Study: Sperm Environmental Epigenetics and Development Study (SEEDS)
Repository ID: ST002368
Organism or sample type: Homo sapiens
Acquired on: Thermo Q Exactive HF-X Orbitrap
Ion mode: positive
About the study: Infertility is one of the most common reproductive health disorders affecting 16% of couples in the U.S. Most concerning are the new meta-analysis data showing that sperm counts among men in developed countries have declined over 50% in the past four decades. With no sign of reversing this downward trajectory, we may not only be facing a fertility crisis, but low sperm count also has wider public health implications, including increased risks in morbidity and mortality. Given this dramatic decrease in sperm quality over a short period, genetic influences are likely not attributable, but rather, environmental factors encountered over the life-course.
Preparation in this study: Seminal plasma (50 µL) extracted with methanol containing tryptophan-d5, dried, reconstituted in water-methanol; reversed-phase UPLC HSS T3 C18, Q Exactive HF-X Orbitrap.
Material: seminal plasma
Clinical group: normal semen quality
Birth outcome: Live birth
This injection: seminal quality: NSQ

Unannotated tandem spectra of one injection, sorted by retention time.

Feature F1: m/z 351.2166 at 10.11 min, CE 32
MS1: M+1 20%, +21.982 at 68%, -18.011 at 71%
Peak m/z	relative abundance
297.1847	100
315.1947	99
333.2061	83
257.1521	37
218.8690	33
279.1751	30
171.1170	28
131.0861	27
81.0701	27
199.1105	26
322.9478	24
145.1016	23
129.0697	23
273.1855	21
202.8718	21
287.2003	20
217.1232	20
157.1017	20

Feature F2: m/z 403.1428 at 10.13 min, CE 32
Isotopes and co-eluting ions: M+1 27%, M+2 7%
Peak m/z	relative abundance
385.1275	100
357.2069	19
339.1963	12
341.1428	12
367.1046	11
371.1762	9
359.1536	8
315.1930	7
227.1016	6
297.1877	6
289.0788	5
277.0762	5
259.0599	5
271.0649	4
185.0952	4
265.0688	4
321.1788	4
367.1900	4

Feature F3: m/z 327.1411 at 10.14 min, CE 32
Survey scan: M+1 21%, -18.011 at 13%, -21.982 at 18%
Peak m/z	relative abundance
121.0627	100
137.0568	86
197.0777	69
98.9837	67
123.0414	64
196.0717	38
164.0818	32
291.1932	23
269.1266	21
313.2004	19
173.8262	18
82.1185	18
110.0729	16
158.9705	15
99.9700	14

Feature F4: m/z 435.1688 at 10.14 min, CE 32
Peak m/z	relative abundance
403.1418	100
373.1690	89
385.1326	72
417.1944	69
399.1839	33
355.1573	28
391.1757	20
381.1759	19
367.1173	11
421.1524	11
337.1451	10
209.0471	9
265.0722	6
359.1497	6
56.9647	6
341.1445	6
193.0515	5
320.1430	5

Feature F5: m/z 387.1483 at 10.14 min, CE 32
Peak m/z	relative abundance
369.1654	100
275.7694	7

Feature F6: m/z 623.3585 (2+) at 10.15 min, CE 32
Peak m/z	relative abundance
623.3578	100
201.1234	44
444.2892	25
86.0961	15
110.0717	10
492.7855	7
87.0562	6
445.2919	6
259.1454	5
536.1629	5
93.3935	5
247.9641	5
414.2035	5
281.3869	4

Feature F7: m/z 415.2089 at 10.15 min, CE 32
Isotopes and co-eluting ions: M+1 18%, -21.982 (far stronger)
Peak m/z	relative abundance
415.2069	100
397.1971	18
379.1850	3
108.4173	1
85.4304	1
84.8354	1
99.8213	1
60.6623	1

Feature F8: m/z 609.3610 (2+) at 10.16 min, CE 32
Peak m/z	relative abundance
609.3622	100
201.1233	49
446.3012	36
86.0965	16
989.6221	8
110.0721	7
447.3066	7
229.1193	6
141.1027	6
495.3073	5
691.4407	5
88.0388	5
183.1133	5
156.1027	4
804.5128	4
551.8541	4
875.5701	4
990.5997	4

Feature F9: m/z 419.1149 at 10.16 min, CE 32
Peak m/z	relative abundance
401.2298	100
387.1449	64
401.1073	45
369.1364	30
383.0933	17
190.1119	5

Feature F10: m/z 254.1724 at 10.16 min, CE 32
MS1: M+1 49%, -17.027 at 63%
Peak m/z	relative abundance
222.1463	100
254.1729	42
240.9383	13
84.9596	6
201.0382	5
239.2558	4
185.8885	4
231.1063	4

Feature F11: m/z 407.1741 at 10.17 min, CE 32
Peak m/z	relative abundance
389.1462	100
371.1326	53
375.2196	30
337.1319	27
345.1328	25
319.1277	21
363.1252	21
331.0956	18
349.1021	15
305.0833	7
305.1725	7
287.0703	7
72.9372	6
313.0853	6
277.0457	6
322.0491	5
267.0864	5
315.0989	5

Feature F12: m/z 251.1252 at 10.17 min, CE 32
Peak m/z	relative abundance
251.1253	100
206.9810	16
236.9911	11
188.9687	8
218.9783	6
173.0103	4
161.0106	3
220.9930	3
98.9835	3
192.9665	3
187.1119	2
202.9864	2
174.9539	2
84.9597	2
81.0697	2
127.9425	2
87.0121	2

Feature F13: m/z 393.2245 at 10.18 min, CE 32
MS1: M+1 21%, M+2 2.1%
Peak m/z	relative abundance
393.2252	100
375.2144	3

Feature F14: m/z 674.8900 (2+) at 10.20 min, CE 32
Peak m/z	relative abundance
674.8900	100
201.1237	38
446.3018	34
447.3057	6
110.0709	6
229.1176	5
666.3818	5
665.8783	5
615.3536	5
617.3828	4
343.1605	4
560.8356	4
602.3895	4
129.1020	4
615.8574	4
822.4960	4
141.1041	3
156.1026	3

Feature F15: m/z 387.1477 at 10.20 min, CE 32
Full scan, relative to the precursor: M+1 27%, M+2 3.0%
Peak m/z	relative abundance
387.1522	100
369.1375	65
317.1066	8
329.1058	7
185.0484	5
299.0954	5
56.9666	4
347.1165	4
259.0647	4
237.0819	4
255.0899	4
315.0860	3
301.0744	3
115.0063	2
351.1291	2
277.0760	2
167.0405	2
333.1026	2

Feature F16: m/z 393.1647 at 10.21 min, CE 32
Peak m/z	relative abundance
375.2180	100
302.7757	22
281.7843	22
59.0466	20

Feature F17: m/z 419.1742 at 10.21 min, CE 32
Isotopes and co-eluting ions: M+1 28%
Peak m/z	relative abundance
387.1476	100
369.1373	54
405.1598	9
317.1062	6
329.1052	6
259.0645	4
299.0967	3
255.0916	3
185.0490	3
237.0801	3
347.1171	3
56.9651	2

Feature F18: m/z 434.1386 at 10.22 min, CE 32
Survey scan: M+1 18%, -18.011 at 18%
Peak m/z	relative abundance
289.0530	100
402.1115	99
302.0584	60
234.0344	32
388.1559	28
384.1118	27
55.9348	27
388.2846	21
330.0889	21
260.0514	21
276.0449	17
370.1453	16
307.0645	14
208.9896	14
317.0512	11
345.0713	11
220.9892	11
233.0263	10

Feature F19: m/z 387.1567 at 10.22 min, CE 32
Peak m/z	relative abundance
369.1371	100
317.1072	13
329.1058	10
56.9651	7
299.0947	7
185.0488	6
255.0908	6
237.0816	6
347.1140	6
259.0662	5
301.0742	4
277.0784	4
335.1170	4
315.0842	4
115.0070	4
351.1238	4
283.0621	3
333.0991	3

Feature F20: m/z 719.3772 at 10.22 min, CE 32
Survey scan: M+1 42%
Peak m/z	relative abundance
371.1825	100
86.0966	8
353.1731	4
110.0711	4
70.0650	3
72.0805	2
129.1013	2

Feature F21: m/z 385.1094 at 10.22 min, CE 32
Peak m/z	relative abundance
353.1716	100
385.1070	71
283.1306	23
204.9947	16
371.1712	14
313.0899	10
220.9882	9
315.0661	7
145.0646	6
202.9782	5
159.0804	5
72.9372	5
263.0353	5
331.0985	5
271.0381	4
70.9579	4
194.9739	3
277.0522	3

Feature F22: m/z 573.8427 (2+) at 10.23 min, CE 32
Peak m/z	relative abundance
573.8414	100
201.1241	52
446.3015	34
86.0967	18
918.5720	11
110.0717	8
229.1183	8
447.3043	7
141.1027	6
620.3991	5
459.7917	5
84.0807	5
183.1140	5
492.3068	5
804.5289	4
88.0395	4
733.4877	4
564.8358	3

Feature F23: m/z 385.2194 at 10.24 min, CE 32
Peak m/z	relative abundance
353.1725	100
283.1309	24
371.1755	13
204.9957	12
313.0876	7
220.9891	7
145.0643	5
202.9790	5
72.9370	4
315.0662	4
219.0116	4
353.2725	4
354.1747	4
247.0052	3
159.0810	3
245.0269	3
194.9723	3
70.9581	3

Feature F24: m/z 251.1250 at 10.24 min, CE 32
Peak m/z	relative abundance
251.1263	100
206.9792	39
236.9883	29
188.9693	24
218.9785	19
173.0096	10
161.0099	7
84.9598	7
220.9891	6
98.9847	5
191.1066	5
67.0543	4

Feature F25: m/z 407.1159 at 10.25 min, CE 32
Peak m/z	relative abundance
389.1461	100
371.1342	45
276.0700	32
337.1333	31
375.2221	28
319.1283	25
345.1384	21
193.0287	16
335.1007	16
277.0491	15
70.0645	13
317.0860	12
331.0979	11
322.0694	11
233.0239	10
349.1049	9
393.1629	9
88.0391	9

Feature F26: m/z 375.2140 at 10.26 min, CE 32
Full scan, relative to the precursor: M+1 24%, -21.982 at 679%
Peak m/z	relative abundance
375.2110	100
357.2035	56
339.1956	3

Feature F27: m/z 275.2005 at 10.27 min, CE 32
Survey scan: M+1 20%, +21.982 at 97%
Peak m/z	relative abundance
119.0855	100
260.9036	95
84.9594	85
105.0693	69
147.1172	65
133.1013	64
229.0754	63
159.1172	63
190.8963	54
220.8821	45
145.1017	43
157.1032	41
161.1314	40
91.0544	38
131.0864	35
249.8914	33
243.0898	33
206.8919	33

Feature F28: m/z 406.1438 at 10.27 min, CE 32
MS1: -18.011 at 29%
Peak m/z	relative abundance
388.1307	100
374.1914	58
318.1266	12
370.1319	11
277.0556	11
303.1617	10
55.9344	9
389.1328	9
373.1988	9
316.1026	7
73.9639	7

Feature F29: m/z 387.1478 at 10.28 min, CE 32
Peak m/z	relative abundance
369.1332	100
373.1849	81
315.1035	74
355.1752	39
204.9952	36
333.1141	28
220.9870	27
317.0992	22
55.9347	21
202.9778	20
72.9366	18
291.0648	17
180.9932	14
331.0913	13
313.0838	13
235.0022	13
249.0190	12
277.0539	11

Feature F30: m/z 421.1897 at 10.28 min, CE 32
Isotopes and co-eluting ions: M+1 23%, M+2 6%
Peak m/z	relative abundance
389.1633	100
371.1526	58
407.1749	13
403.1814	4
261.0807	2
353.1403	2
